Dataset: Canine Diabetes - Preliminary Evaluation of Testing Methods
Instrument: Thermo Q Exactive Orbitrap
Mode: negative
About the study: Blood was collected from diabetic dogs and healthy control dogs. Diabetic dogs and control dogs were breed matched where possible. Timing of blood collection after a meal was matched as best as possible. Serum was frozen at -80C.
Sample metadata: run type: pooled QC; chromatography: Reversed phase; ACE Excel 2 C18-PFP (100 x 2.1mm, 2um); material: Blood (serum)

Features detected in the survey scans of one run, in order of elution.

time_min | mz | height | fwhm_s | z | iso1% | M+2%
0.70 | 329.127 | 4.6e4 | 1 | - | - | -
0.70 | 158.979 | 3.9e4 | 2 | - | - | -
0.70 | 160.025 | 3.5e4 | 1 | - | - | -
0.70 | 184.044 | 2.1e5 | 1 | - | - | -
0.70 | 191.995 | 1.9e5 | 1 | - | - | -
0.70 | 140.986 | 1.8e5 | 1 | - | - | -
0.70 | 353.095 | 1.8e5 | 2 | - | - | -
0.70 | 146.939 | 1.7e5 | 2 | - | - | -
0.70 | 231.955 | 1.4e5 | 2 | - | - | -
0.70 | 200.018 | 1.2e5 | 1 | - | - | -
0.70 | 263.099 | 1.2e5 | 2 | - | - | -
0.70 | 146.961 | 1.2e5 | 1 | - | - | -
0.70 | 321.103 | 1.1e5 | 1 | - | - | -
0.70 | 331.988 | 8.9e4 | 1 | - | - | -
0.70 | 293.087 | 8.1e4 | 1 | - | - | -
0.70 | 255.030 | 8.1e4 | 1 | - | - | -
0.70 | 262.953 | 7.8e4 | 1 | - | - | -
0.70 | 356.906 | 6.1e4 | 1 | - | - | -
0.70 | 418.904 | 5.7e4 | 2 | - | - | -
0.70 | 117.019 | 4.3e4 | 2 | - | - | -
0.70 | 250.015 | 4.2e4 | 1 | - | - | -
0.71 | 228.960 | 2.3e5 | 3 | - | - | -
0.71 | 218.946 | 1.7e5 | 2 | - | - | -
0.71 | 89.010 | 1.5e5 | 4 | - | - | -
0.71 | 244.008 | 1.4e5 | 2 | - | - | -
0.71 | 400.897 | 1.2e5 | 2 | 1 | 22 | -
0.71 | 266.991 | 1.2e5 | 2 | 1 | 27 | -
0.71 | 210.931 | 1.2e5 | 2 | - | - | -
0.71 | 312.997 | 1.1e5 | 1 | - | - | -
0.71 | 322.898 | 1.0e5 | 1 | - | - | -
0.71 | 79.957 | 9.0e4 | 2 | - | - | -
0.71 | 312.943 | 7.2e4 | 3 | - | - | -
0.71 | 263.053 | 6.0e4 | 1 | - | - | -
0.71 | 170.065 | 5.8e4 | 1 | - | - | -
0.71 | 215.982 | 5.7e4 | 1 | - | - | -
0.71 | 204.957 | 4.7e4 | 2 | - | - | -
0.71 | 253.966 | 4.6e4 | 1 | - | - | -
0.71 | 254.939 | 4.3e4 | 1 | - | - | -
0.71 | 240.911 | 4.2e4 | 1 | - | - | -
0.71 | 310.981 | 2.3e5 | 1 | 1 | 13 | -
0.71 | 165.992 | 1.8e5 | 2 | - | - | -
0.71 | 350.114 | 1.4e5 | 2 | - | - | -
0.71 | 249.022 | 1.2e5 | 1 | - | - | -
0.71 | 115.004 | 9.4e4 | 2 | - | - | -
0.71 | 180.899 | 9.4e4 | 1 | - | - | -
0.71 | 437.045 | 8.0e4 | 1 | - | - | -
0.71 | 88.040 | 7.0e4 | 2 | - | - | -
0.71 | 224.071 | 6.8e4 | 3 | - | - | -
0.71 | 354.022 | 5.9e4 | 1 | - | - | -
0.71 | 271.004 | 5.5e4 | 1 | - | - | -
0.71 | 228.940 | 5.5e4 | 2 | - | - | -
0.71 | 422.958 | 4.6e4 | 1 | - | - | -
0.71 | 400.976 | 4.4e4 | 1 | - | - | -
0.71 | 222.945 | 4.4e4 | 3 | - | - | -
0.71 | 128.981 | 4.3e4 | 2 | - | - | -
0.71 | 118.987 | 4.3e4 | 3 | - | - | -
0.71 | 279.027 | 4.2e4 | 1 | - | - | -
0.71 | 178.884 | 2.5e5 | 1 | - | - | -
0.71 | 173.009 | 2.0e5 | 2 | - | - | -
0.71 | 406.953 | 1.9e5 | 1 | 1 | 14 | -
0.71 | 174.015 | 1.7e5 | 1 | - | - | -
0.71 | 316.986 | 1.2e5 | 2 | - | - | -
0.71 | 286.912 | 1.1e5 | 1 | - | - | -
0.71 | 222.935 | 1.0e5 | 2 | - | - | -
0.71 | 129.019 | 1.0e5 | 1 | - | - | -
0.71 | 245.983 | 9.7e4 | 1 | - | - | -
0.71 | 170.871 | 9.5e4 | 1 | - | - | -
0.71 | 267.084 | 9.0e4 | 1 | - | - | -
0.71 | 104.954 | 8.7e4 | 2 | - | - | -
0.71 | 116.025 | 8.5e4 | 2 | - | - | -
0.71 | 180.881 | 7.9e4 | 1 | - | - | -
0.71 | 167.989 | 7.2e4 | 2 | - | - | -
0.71 | 211.078 | 6.9e4 | 1 | - | - | -
0.71 | 320.021 | 6.4e4 | 1 | - | - | -
0.71 | 172.868 | 6.3e4 | 1 | - | - | -
0.71 | 389.090 | 6.0e4 | 1 | - | - | -
0.71 | 341.945 | 5.5e4 | 1 | - | - | -
0.71 | 136.910 | 5.4e4 | 1 | - | - | -
0.71 | 85.029 | 5.2e4 | 2 | - | - | -
0.71 | 196.036 | 4.9e4 | 1 | - | - | -
0.71 | 455.002 | 4.3e4 | 1 | - | - | -
0.71 | 388.943 | 4.2e4 | 1 | - | - | -
0.71 | 243.937 | 4.2e4 | 1 | - | - | -
0.71 | 218.048 | 3.9e4 | 2 | - | - | -
0.71 | 288.910 | 3.5e4 | 2 | - | - | -
0.72 | 209.081 | 2.4e5 | 1 | - | - | -
0.72 | 181.966 | 2.1e5 | 1 | - | - | -
0.72 | 346.879 | 1.9e5 | 1 | 1 | 17 | 46
0.72 | 384.063 | 1.8e5 | 1 | 1 | 16 | -
0.72 | 322.971 | 1.7e5 | 1 | - | - | -
0.72 | 132.970 | 1.1e5 | 1 | - | - | -
0.72 | 130.015 | 1.0e5 | 4 | - | - | -
0.72 | 369.997 | 9.3e4 | 1 | - | - | -
0.72 | 186.965 | 8.9e4 | 2 | - | - | -
0.72 | 183.963 | 8.4e4 | 1 | - | - | -
0.72 | 191.986 | 7.6e4 | 2 | - | - | -
0.72 | 337.077 | 6.5e4 | 2 | - | - | -
0.72 | 531.080 | 5.6e4 | 1 | - | - | -
0.72 | 346.013 | 5.0e4 | 1 | - | - | -
0.72 | 126.881 | 4.7e4 | 1 | - | - | -
0.72 | 266.945 | 4.6e4 | 1 | - | - | -
0.72 | 214.861 | 4.3e4 | 1 | - | - | -
0.72 | 438.933 | 4.1e4 | 1 | - | - | -
0.72 | 479.085 | 3.9e4 | 1 | - | - | -
0.72 | 267.004 | 3.9e4 | 2 | - | - | -
0.72 | 189.989 | 2.6e5 | 1 | - | - | -
0.72 | 310.995 | 2.1e5 | 2 | - | - | -
0.72 | 76.954 | 2.0e5 | 3 | - | - | -
0.72 | 430.962 | 1.9e5 | 1 | 1 | 22 | -
0.72 | 78.951 | 1.6e5 | 3 | - | - | -
0.72 | 283.058 | 1.5e5 | 1 | - | - | -
0.72 | 332.968 | 1.4e5 | 2 | - | - | -
0.72 | 259.974 | 7.6e4 | 1 | - | - | -
0.72 | 368.923 | 7.4e4 | 1 | - | - | -
0.72 | 432.915 | 6.6e4 | 1 | - | - | -
0.72 | 285.055 | 6.0e4 | 1 | - | - | -
0.72 | 217.988 | 5.7e4 | 1 | - | - | -
0.72 | 130.957 | 5.7e4 | 2 | - | - | -
0.72 | 244.910 | 5.7e4 | 1 | - | - | -
0.72 | 323.946 | 5.2e4 | 1 | - | - | -
0.72 | 262.972 | 5.1e4 | 1 | - | - | -
0.72 | 157.863 | 4.9e4 | 1 | - | - | -
0.72 | 290.947 | 4.8e4 | 3 | - | - | -
0.72 | 451.970 | 4.5e4 | 1 | - | - | -
0.72 | 436.981 | 4.2e4 | 1 | - | - | -
0.72 | 452.945 | 4.1e4 | 1 | - | - | -
0.72 | 334.036 | 2.0e5 | 2 | 1 | 7 | -
0.72 | 239.007 | 1.9e5 | 2 | - | - | -
0.72 | 304.025 | 1.8e5 | 2 | - | - | -
0.72 | 346.036 | 1.5e5 | 2 | 1 | 8 | -
0.72 | 168.949 | 1.2e5 | 3 | - | - | -
0.72 | 166.933 | 1.2e5 | 4 | - | - | -
0.72 | 407.005 | 8.4e4 | 2 | - | - | -
0.72 | 205.954 | 7.5e4 | 1 | - | - | -
0.72 | 168.930 | 5.5e4 | 4 | - | - | -
0.72 | 312.956 | 5.0e4 | 2 | - | - | -
0.72 | 372.013 | 4.1e4 | 1 | - | - | -
0.73 | 278.980 | 2.3e5 | 2 | - | - | -
0.73 | 130.051 | 1.6e5 | 3 | - | - | -
0.73 | 210.972 | 1.3e5 | 1 | - | - | -
0.73 | 328.971 | 1.3e5 | 3 | - | - | -
0.73 | 293.997 | 9.5e4 | 1 | - | - | -
0.73 | 170.974 | 9.5e4 | 1 | - | - | -
0.73 | 158.920 | 8.7e4 | 3 | - | - | -
0.73 | 277.984 | 7.2e4 | 1 | - | - | -
0.73 | 268.965 | 6.7e4 | 2 | - | - | -
0.73 | 308.913 | 4.7e4 | 2 | - | - | -
0.73 | 270.962 | 4.6e4 | 1 | - | - | -
0.73 | 186.915 | 3.7e4 | 1 | - | - | -
0.73 | 194.928 | 3.6e4 | 1 | - | - | -
0.73 | 231.978 | 2.3e5 | 5 | - | - | -
0.73 | 289.000 | 1.9e5 | 1 | - | - | -
0.73 | 215.033 | 1.8e5 | 3 | - | - | -
0.73 | 216.020 | 1.8e5 | 1 | - | - | -
0.73 | 260.969 | 1.2e5 | 2 | - | - | -
0.73 | 178.834 | 1.1e5 | 2 | - | - | -
0.73 | 130.925 | 9.7e4 | 2 | - | - | -
0.73 | 172.831 | 8.0e4 | 3 | - | - | -
0.73 | 168.836 | 7.7e4 | 3 | - | - | -
0.73 | 307.011 | 7.5e4 | 1 | - | - | -
0.73 | 132.922 | 6.6e4 | 3 | - | - | -
0.73 | 223.037 | 6.1e4 | 1 | - | - | -
0.73 | 288.004 | 5.8e4 | 1 | - | - | -
0.73 | 125.873 | 5.7e4 | 5 | - | - | -
0.73 | 209.976 | 5.0e4 | 1 | - | - | -
0.73 | 380.912 | 4.8e4 | 2 | - | - | -
0.73 | 174.828 | 4.6e4 | 2 | - | - | -
0.73 | 258.971 | 1.7e5 | 2 | - | - | -
0.73 | 166.833 | 1.6e5 | 4 | - | - | -
0.73 | 170.833 | 1.3e5 | 4 | - | - | -
0.73 | 236.968 | 9.0e4 | 1 | - | - | -
0.73 | 172.843 | 9.0e4 | 3 | - | - | -
0.73 | 170.945 | 7.2e4 | 4 | - | - | -
0.73 | 290.925 | 5.6e4 | 1 | - | - | -
0.73 | 180.831 | 4.2e4 | 1 | - | - | -
0.73 | 235.972 | 4.1e4 | 1 | - | - | -
0.73 | 254.956 | 4.0e4 | 1 | - | - | -
0.73 | 254.979 | 3.6e4 | 1 | - | - | -
0.74 | 260.026 | 1.1e5 | 2 | - | - | -
0.74 | 279.979 | 8.4e4 | 3 | - | - | -
0.74 | 252.843 | 5.3e4 | 3 | - | - | -
0.74 | 180.875 | 4.9e4 | 3 | - | - | -
0.74 | 108.902 | 3.5e4 | 3 | - | - | -
0.74 | 276.995 | 1.3e5 | 2 | - | - | -
0.74 | 174.986 | 8.0e4 | 3 | - | - | -
0.74 | 188.985 | 7.1e4 | 4 | - | - | -
0.74 | 148.990 | 4.9e4 | 4 | - | - | -
0.74 | 178.006 | 4.7e4 | 2 | - | - | -
0.74 | 261.022 | 2.2e5 | 2 | - | - | -
0.74 | 105.017 | 1.1e5 | 2 | - | - | -
0.74 | 141.995 | 7.4e4 | 2 | - | - | -
0.74 | 190.002 | 6.9e4 | 2 | - | - | -
0.74 | 275.999 | 4.6e4 | 2 | - | - | -
0.74 | 218.993 | 3.8e4 | 2 | - | - | -
0.74 | 229.980 | 3.8e4 | 2 | - | - | -
0.75 | 144.870 | 2.4e5 | 3 | - | - | -
0.75 | 275.091 | 2.2e5 | 2 | 1 | 13 | 39
0.75 | 139.998 | 1.9e5 | 2 | - | - | -
0.75 | 158.892 | 1.5e5 | 4 | - | - | -
0.75 | 142.991 | 1.5e5 | 2 | - | - | -
